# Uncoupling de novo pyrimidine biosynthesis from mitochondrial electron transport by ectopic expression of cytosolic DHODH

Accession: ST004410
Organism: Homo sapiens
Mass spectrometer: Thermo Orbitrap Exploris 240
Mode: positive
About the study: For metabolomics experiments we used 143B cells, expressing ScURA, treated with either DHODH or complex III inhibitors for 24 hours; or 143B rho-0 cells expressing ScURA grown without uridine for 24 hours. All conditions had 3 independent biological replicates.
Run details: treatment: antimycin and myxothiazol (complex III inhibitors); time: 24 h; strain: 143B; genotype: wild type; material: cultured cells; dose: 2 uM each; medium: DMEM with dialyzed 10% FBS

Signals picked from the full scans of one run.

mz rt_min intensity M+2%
253.180 1.41 2.0e5 -
238.180 1.41 1.9e5 -
191.143 1.41 1.9e5 -
398.114 1.41 1.8e5 -
423.206 1.41 1.8e5 -
332.280 1.41 1.7e5 -
323.185 1.41 1.7e5 -
213.112 1.41 1.5e5 -
253.143 1.41 1.5e5 -
274.201 1.41 1.4e5 -
568.340 1.41 1.4e5 -
274.165 1.41 1.3e5 -
171.138 1.41 1.3e5 -
452.277 1.41 9.7e4 -
277.216 1.41 8.6e4 -
207.159 1.43 1.0e6 -
341.196 1.43 1.0e6 -
225.148 1.43 7.6e5 -
249.185 1.43 6.7e5 -
544.340 1.43 4.3e5 -
279.170 1.43 4.2e5 -
195.138 1.43 4.0e5 -
200.164 1.43 3.4e5 -
161.042 1.43 2.3e5 -
223.133 1.43 2.1e5 -
197.154 1.43 2.0e5 -
520.341 1.43 2.0e5 -
214.180 1.43 1.9e5 -
186.185 1.43 1.9e5 -
241.143 1.43 1.7e5 -
227.128 1.43 1.7e5 -
131.107 1.43 1.6e5 -
308.280 1.43 1.6e5 -
193.122 1.43 1.6e5 -
260.186 1.43 1.6e5 -
73.065 1.43 1.5e5 -
243.159 1.43 1.4e5 -
241.216 1.43 1.4e5 -
200.201 1.43 1.1e5 -
302.196 1.43 1.1e5 -
184.081 1.43 1.1e5 -
310.201 1.43 1.0e5 -
280.191 1.43 9.9e4 -
396.159 1.43 9.8e4 -
209.154 1.44 1.1e6 -
309.127 1.44 1.1e6 -
193.141 1.44 8.4e5 -
579.285 1.44 8.4e5 -
358.222 1.44 3.2e5 -
330.264 1.44 2.4e5 -
379.070 1.44 2.3e5 -
198.185 1.44 2.2e5 -
235.169 1.44 2.0e5 -
123.080 1.44 1.7e5 -
203.107 1.44 1.5e5 -
123.117 1.44 1.4e5 -
352.246 1.44 1.4e5 -
342.239 1.44 1.4e5 -
121.101 1.44 1.3e5 -
256.154 1.44 1.3e5 -
254.175 1.44 1.2e5 -
115.075 1.44 1.2e5 -
422.174 1.44 1.2e5 -
269.175 1.44 1.2e5 -
240.196 1.44 1.2e5 -
193.101 1.44 1.1e5 -
262.165 1.44 1.1e5 -
411.358 1.44 1.1e5 -
151.112 1.44 1.1e5 -
127.112 1.44 1.1e5 -
284.186 1.44 1.1e5 -
250.180 1.44 1.0e5 -
409.342 1.44 1.0e5 -
491.361 1.44 1.0e5 -
228.123 1.46 4.6e5 -
228.159 1.46 4.1e5 -
171.102 1.46 3.8e5 -
107.070 1.46 3.3e5 -
388.254 1.46 3.0e5 -
169.086 1.46 3.0e5 -
169.122 1.46 2.7e5 -
251.200 1.46 2.5e5 -
217.107 1.46 2.4e5 -
196.170 1.46 2.1e5 -
251.185 1.46 2.0e5 -
153.091 1.46 1.9e5 -
117.091 1.46 1.8e5 -
289.249 1.46 1.8e5 -
353.048 1.46 1.6e5 -
209.117 1.46 1.4e5 -
219.174 1.46 1.4e5 -
226.925 1.46 1.3e5 -
238.144 1.46 1.2e5 -
251.164 1.46 1.2e5 -
107.086 1.46 1.2e5 -
327.078 1.46 9.0e4 -
230.248 1.46 7.8e4 -
227.164 1.47 4.8e5 -
186.149 1.47 3.8e5 -
211.133 1.47 2.9e5 -
179.107 1.47 2.5e5 -
432.280 1.47 2.1e5 -
216.196 1.47 2.0e5 -
229.143 1.47 1.9e5 -
180.159 1.47 1.7e5 -
161.096 1.47 1.6e5 -
234.149 1.47 1.3e5 -
111.080 1.47 1.1e5 -
226.090 1.47 1.1e5 -
131.070 1.47 1.1e5 -
171.149 1.49 7.1e5 -
253.155 1.49 1.9e5 -
190.090 1.49 1.8e5 -
97.065 1.49 1.7e5 -
89.060 1.49 1.6e5 -
246.170 1.49 1.6e5 -
177.127 1.49 1.5e5 -
220.133 1.49 1.5e5 -
215.128 1.49 1.3e5 -
346.259 1.49 1.3e5 -
480.216 1.49 1.2e5 -
218.154 1.49 1.2e5 -
149.117 1.49 1.1e5 -
419.240 1.49 1.1e5 -
194.154 1.49 9.3e4 -
129.091 1.49 9.1e4 -
90.091 1.49 8.9e4 -
99.044 1.49 8.9e4 -
155.107 1.51 4.9e5 -
179.128 1.51 2.9e5 -
257.222 1.51 2.3e5 -
240.159 1.51 2.0e5 -
488.226 1.51 2.0e5 -
184.169 1.51 1.8e5 -
328.223 1.51 1.7e5 -
275.233 1.51 1.5e5 -
109.101 1.51 1.5e5 -
154.123 1.51 1.2e5 -
206.117 1.51 9.5e4 -
343.296 1.52 1.3e6 -
183.102 1.52 5.8e5 -
263.142 1.52 4.9e5 -
146.118 1.52 4.8e5 -
344.228 1.52 4.3e5 -
193.144 1.52 3.4e5 -
174.149 1.52 3.2e5 -
265.155 1.52 3.2e5 -
565.269 1.52 2.8e5 -
272.258 1.52 2.4e5 -
243.207 1.52 1.6e5 -
196.118 1.52 1.4e5 -
136.112 1.52 1.3e5 -
210.149 1.52 1.0e5 -
300.202 1.54 8.1e5 -
165.112 1.54 5.8e5 -
234.134 1.54 4.2e5 -
283.175 1.54 3.8e5 -
164.074 1.54 3.2e5 -
297.108 1.54 2.5e5 -
390.132 1.54 1.6e5 -
274.274 1.54 1.5e5 -
173.117 1.54 1.5e5 -
240.232 1.54 1.4e5 -
99.092 1.54 1.3e5 -
208.133 1.54 1.2e5 -
137.096 1.54 1.1e5 -
383.327 1.54 1.1e5 -
216.159 1.55 9.6e5 -
167.107 1.55 8.9e5 -
176.074 1.55 7.7e5 -
180.102 1.55 7.1e5 -
306.181 1.55 6.8e5 -
156.138 1.55 5.3e5 -
256.175 1.55 5.0e5 -
275.142 1.55 4.4e5 -
185.117 1.55 3.0e5 -
185.128 1.55 2.9e5 -
122.096 1.55 2.8e5 -
164.071 1.55 2.5e5 -
141.091 1.55 2.4e5 -
170.154 1.55 2.1e5 -
440.204 1.55 2.0e5 -
165.091 1.55 1.9e5 -
200.128 1.55 1.9e5 -
258.170 1.55 1.7e5 -
158.118 1.55 1.5e5 -
180.138 1.55 1.5e5 -
168.138 1.55 1.4e5 -
199.133 1.55 1.3e5 -
254.139 1.55 1.1e5 -
166.123 1.55 1.1e5 -
162.091 1.55 1.1e5 -
139.075 1.55 1.1e5 -
135.102 1.55 1.1e5 -
193.133 1.55 1.0e5 -
242.139 1.55 9.6e4 -
181.086 1.55 9.3e4 -
128.107 1.55 8.0e4 -
188.128 1.57 1.1e6 -
184.133 1.57 1.1e6 -
186.112 1.57 1.0e6 -
478.108 1.57 8.2e5 -
162.058 1.57 7.3e5 -
249.127 1.57 6.6e5 -
295.165 1.57 6.5e5 -
190.053 1.57 5.5e5 -
194.081 1.57 5.2e5 -
202.144 1.57 5.1e5 -
222.112 1.57 4.3e5 -
240.123 1.57 4.2e5 -
226.144 1.57 4.1e5 -
302.160 1.57 4.1e5 -
237.123 1.57 4.1e5 -
311.185 1.57 3.8e5 -
244.154 1.57 3.8e5 -
196.097 1.57 3.3e5 -
267.134 1.57 3.2e5 -
132.102 1.57 3.1e5 -
218.139 1.57 3.1e5 -
214.107 1.57 3.0e5 -
360.192 1.57 2.7e5 -
261.121 1.57 2.6e5 -
226.107 1.57 2.6e5 -
232.154 1.57 2.5e5 -
212.128 1.57 2.5e5 -
204.123 1.57 2.4e5 -
414.333 1.57 2.4e5 -
126.091 1.57 2.3e5 -
166.086 1.57 2.2e5 -
201.160 1.57 2.2e5 -
230.139 1.57 2.2e5 -
160.133 1.57 2.0e5 -
260.149 1.57 1.9e5 -
182.118 1.57 1.8e5 -
238.107 1.57 1.8e5 -
202.086 1.57 1.8e5 -
273.091 1.57 1.7e5 -
216.123 1.57 1.7e5 -
883.023 1.57 1.7e5 -
214.144 1.57 1.6e5 -
257.150 1.57 1.5e5 -
219.113 1.57 1.5e5 -
187.096 1.57 1.5e5 -
242.175 1.57 1.5e5 -
201.112 1.57 1.4e5 -
240.171 1.57 1.4e5 -
178.086 1.57 1.4e5 -
142.123 1.57 1.4e5 -
199.096 1.57 1.4e5 -
196.133 1.57 1.3e5 -
168.102 1.57 1.3e5 -
280.154 1.57 1.2e5 -
210.113 1.57 1.2e5 -
155.070 1.57 1.2e5 -
224.128 1.57 1.2e5 -
86.097 1.57 1.1e5 -
146.096 1.57 1.1e5 -
208.097 1.57 1.1e5 -
70.065 1.57 1.0e5 -
258.134 1.57 8.3e4 -
285.133 1.58 1.2e6 -
165.076 1.58 9.9e5 -
189.123 1.58 7.4e5 -
260.160 1.58 6.9e5 -
388.197 1.58 6.4e5 -
882.879 1.58 5.8e5 -
882.665 1.58 5.0e5 -
882.808 1.58 5.0e5 -
219.134 1.58 4.2e5 -
86.060 1.58 3.9e5 -
882.950 1.58 3.7e5 -
882.593 1.58 3.6e5 -
269.161 1.58 2.2e5 -
144.982 1.58 1.7e5 -
221.095 1.58 1.6e5 -
824.087 1.58 1.6e5 -
121.065 1.58 1.5e5 -
156.102 1.58 1.5e5 -
152.107 1.58 1.4e5 -
147.065 1.58 1.3e5 -
244.118 1.58 1.0e5 -
899.556 1.58 1.0e5 -
146.980 1.58 9.7e4 -
245.150 1.58 9.5e4 -
882.736 1.60 5.0e5 -
156.981 1.60 2.9e5 -
323.089 1.60 2.7e5 -
215.139 1.60 1.8e5 -
158.096 1.60 1.5e5 -
899.627 1.60 1.3e5 -
100.039 1.60 1.0e5 -
148.043 1.61 2.0e5 -
216.066 1.61 1.9e5 -
170.096 1.61 1.1e5 -
303.145 1.61 1.1e5 -
213.094 1.61 1.1e5 -
176.038 1.61 1.1e5 -
315.159 1.61 8.4e4 -
74.096 1.63 9.0e5 -
151.096 1.63 6.2e5 -
375.099 1.63 5.6e5 -
146.165 1.63 1.6e5 -
193.095 1.63 8.6e4 -
391.073 1.63 8.1e4 -
172.097 1.64 8.1e5 -
182.081 1.64 1.3e5 -
397.081 1.64 1.1e5 -
156.081 1.66 4.0e5 -
206.139 1.66 1.8e5 -
399.027 1.66 1.7e5 -
246.145 1.66 1.4e5 -
167.154 1.66 1.4e5 -
178.107 1.66 9.6e4 -
142.086 1.66 9.0e4 -
166.107 1.66 8.9e4 -
271.075 1.68 6.5e5 -
124.039 1.68 2.9e5 -
212.099 1.68 2.5e5 -
213.095 1.68 1.2e5 -
176.971 1.68 9.0e4 -
488.226 1.68 8.5e4 -
410.041 1.69 8.8e4 -
255.098 1.69 7.9e4 -
355.064 1.71 9.4e5 -
453.188 1.71 3.4e5 -
90.055 1.71 1.7e5 -
168.123 1.71 1.5e5 -
102.091 1.71 1.2e5 -
138.091 1.71 1.1e5 -
128.071 1.71 1.0e5 -
146.027 1.71 9.7e4 -
89.107 1.71 9.0e4 -
204.087 1.71 7.5e4 -
461.211 1.72 4.9e5 -
258.074 1.72 3.8e5 -
221.115 1.72 2.7e5 -
113.107 1.72 2.7e5 -
232.154 1.72 2.2e5 -
130.086 1.72 1.7e5 -
111.092 1.72 1.4e5 -
265.176 1.72 1.1e5 -
134.081 1.72 1.1e5 -
161.092 1.72 1.0e5 -
226.926 1.72 9.9e4 -
148.097 1.72 9.6e4 -
618.138 1.72 9.2e4 -
98.024 1.72 7.9e4 -
304.074 1.72 7.6e4 -
184.097 1.74 6.1e5 -
160.076 1.74 3.1e5 -
250.128 1.74 1.2e5 -
210.134 1.74 8.7e4 -
483.192 1.74 8.2e4 -
124.076 1.74 8.0e4 -
610.115 1.74 8.0e4 -
160.097 1.74 7.8e4 -
220.111 1.75 5.4e5 -
220.123 1.75 4.7e5 -
156.991 1.75 7.7e4 -
264.082 1.77 3.1e5 -
220.127 1.77 2.1e5 -
235.080 1.77 1.6e5 -
223.125 1.77 8.4e4 -
306.122 1.78 8.5e4 -
509.185 1.78 8.5e4 -
167.093 1.82 4.5e5 -
110.060 1.82 1.8e5 -
139.050 1.82 1.5e5 -
475.170 1.82 7.9e4 -
220.112 1.83 2.4e5 -
250.051 1.85 4.3e5 -
85.076 1.86 1.1e6 -
103.087 1.86 8.3e5 -
445.165 1.86 1.9e5 -
101.071 1.86 1.8e5 -
87.092 1.86 8.6e4 -
184.181 1.86 8.3e4 -
130.159 1.88 9.2e4 -
212.090 1.91 9.3e4 -
166.975 1.91 8.1e4 -
203.103 1.92 9.5e4 -
296.052 1.94 8.8e4 -
139.123 1.96 9.8e4 -
128.954 1.97 2.2e5 -
212.033 1.97 1.2e5 -
182.165 2.05 9.7e4 -
85.076 2.13 9.2e5 -
74.060 2.13 6.4e5 -
103.087 2.13 3.8e5 -
98.071 2.13 2.4e5 -
101.071 2.13 1.6e5 -
680.480 2.30 8.8e4 -
332.186 2.32 1.0e5 -
272.258 2.35 2.0e5 -
388.254 2.35 9.3e4 -
85.076 2.36 8.4e5 -
103.087 2.36 2.0e5 -
225.196 2.36 1.8e5 -
175.087 2.36 1.6e5 -
400.244 2.36 1.4e5 -
